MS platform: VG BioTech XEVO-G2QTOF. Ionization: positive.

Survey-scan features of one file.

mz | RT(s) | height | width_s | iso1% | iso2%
601.716 | 167 | 1.7e2 | 10 | - | -
586.215 | 167 | 1.3e2 | 7 | - | -
205.070 | 167 | 1.2e2 | 13 | - | -
121.064 | 168 | 5.0e2 | 11 | - | -
599.186 | 168 | 3.0e2 | 7 | - | -
631.206 | 168 | 2.5e2 | 11 | - | -
543.710 | 168 | 1.6e2 | 10 | - | -
500.238 | 168 | 1.4e2 | 9 | - | -
440.157 | 168 | 4.1e2 | 11 | - | -
221.092 | 168 | 1.9e2 | 7 | - | -
143.040 | 168 | 1.7e2 | 13 | - | -
490.167 | 170 | 4.5e2 | 5 | - | -
499.270 | 170 | 2.3e2 | 7 | - | -
411.154 | 170 | 1.5e2 | 8 | - | -
233.102 | 172 | 3.3e2 | 10 | - | -
440.677 | 172 | 1.4e2 | 11 | - | -
387.146 | 172 | 1.4e2 | 6 | - | -
709.209 | 173 | 3.0e2 | 6 | - | -
158.081 | 173 | 2.5e2 | 8 | - | -
544.217 | 173 | 1.9e2 | 4 | - | -
439.144 | 173 | 1.3e2 | 7 | - | -
208.103 | 173 | 1.6e2 | 6 | - | -
197.572 | 174 | 3.5e2 | 4 | - | -
186.955 | 174 | 2.7e2 | 18 | - | -
225.112 | 174 | 2.4e2 | 7 | - | -
424.667 | 175 | 4.9e2 | 17 | - | -
454.653 | 175 | 2.6e2 | 8 | - | -
182.983 | 175 | 2.6e2 | 4 | - | -
329.126 | 175 | 1.7e2 | 4 | - | -
462.192 | 175 | 1.5e2 | 6 | - | -
838.297 | 175 | 1.5e2 | 4 | - | -
252.150 | 175 | 1.5e2 | 10 | - | -
280.145 | 175 | 1.4e2 | 8 | - | -
457.168 | 175 | 1.2e2 | 4 | - | -
437.141 | 175 | 2.7e2 | 4 | - | -
256.135 | 175 | 1.5e2 | 8 | - | -
127.071 | 176 | 2.7e2 | 2 | - | -
434.156 | 176 | 2.2e2 | 3 | - | -
600.192 | 176 | 1.9e2 | 5 | - | -
151.075 | 176 | 1.5e2 | 7 | - | -
631.203 | 176 | 1.4e2 | 6 | - | -
822.319 | 176 | 3.0e2 | 5 | - | -
812.322 | 176 | 2.0e2 | 3 | - | -
127.079 | 176 | 1.8e2 | 5 | - | -
442.161 | 176 | 1.7e2 | 10 | - | -
822.278 | 176 | 1.4e2 | 5 | - | -
428.151 | 177 | 3.7e2 | 8 | - | -
147.080 | 177 | 3.6e2 | 3 | - | -
213.096 | 177 | 2.7e2 | 5 | - | -
454.644 | 177 | 2.5e2 | 16 | - | -
609.202 | 177 | 2.1e2 | 3 | - | -
424.651 | 177 | 2.0e2 | 7 | - | -
252.141 | 177 | 2.0e2 | 5 | - | -
497.247 | 177 | 1.9e2 | 5 | - | -
555.209 | 177 | 1.9e2 | 4 | - | -
372.148 | 177 | 1.4e2 | 5 | - | -
602.207 | 177 | 4.6e2 | 9 | - | -
307.175 | 177 | 3.8e2 | 4 | - | -
441.178 | 177 | 3.4e2 | 13 | - | -
486.193 | 177 | 2.9e2 | 8 | - | -
600.202 | 177 | 2.6e2 | 11 | - | -
130.007 | 177 | 2.4e2 | 8 | - | -
208.108 | 177 | 1.8e2 | 3 | - | -
515.194 | 177 | 1.4e2 | 13 | - | -
485.202 | 177 | 1.4e2 | 5 | - | -
663.246 | 178 | 1.8e2 | 15 | - | -
633.231 | 178 | 1.6e2 | 5 | - | -
370.146 | 178 | 1.4e2 | 6 | - | -
199.989 | 178 | 1.2e2 | 7 | - | -
441.174 | 180 | 4.1e2 | 4 | - | -
111.018 | 180 | 3.8e2 | 8 | - | -
484.206 | 180 | 3.0e2 | 5 | - | -
600.172 | 180 | 3.0e2 | 4 | - | -
169.977 | 180 | 2.2e2 | 9 | - | -
127.075 | 180 | 1.9e2 | 4 | - | -
171.992 | 180 | 1.7e2 | 9 | - | -
249.629 | 180 | 1.3e2 | 7 | - | -
439.170 | 180 | 1.2e2 | 14 | - | -
434.175 | 180 | 1.9e2 | 7 | - | -
617.209 | 180 | 1.9e2 | 5 | - | -
248.122 | 180 | 1.6e2 | 6 | - | -
649.224 | 180 | 1.2e2 | 9 | - | -
456.179 | 181 | 3.9e2 | 6 | - | -
130.156 | 181 | 2.1e2 | 6 | - | -
500.235 | 181 | 1.9e2 | 2 | - | -
461.184 | 182 | 2.2e2 | 10 | - | -
493.219 | 182 | 1.8e2 | 7 | - | -
154.990 | 182 | 1.3e2 | 9 | - | -
135.115 | 182 | 1.3e2 | 3 | - | -
153.127 | 182 | 5.0e2 | 5 | - | -
144.079 | 182 | 4.8e2 | 5 | - | -
521.200 | 182 | 2.6e2 | 5 | - | -
141.958 | 182 | 2.3e2 | 10 | - | -
329.130 | 182 | 1.6e2 | 14 | - | -
160.097 | 182 | 1.3e2 | 3 | - | -
138.053 | 183 | 3.9e2 | 2 | - | -
113.963 | 183 | 1.5e2 | 6 | - | -
468.221 | 184 | 2.4e2 | 3 | - | -
428.159 | 184 | 1.9e2 | 9 | - | -
270.007 | 185 | 3.6e2 | 5 | - | -
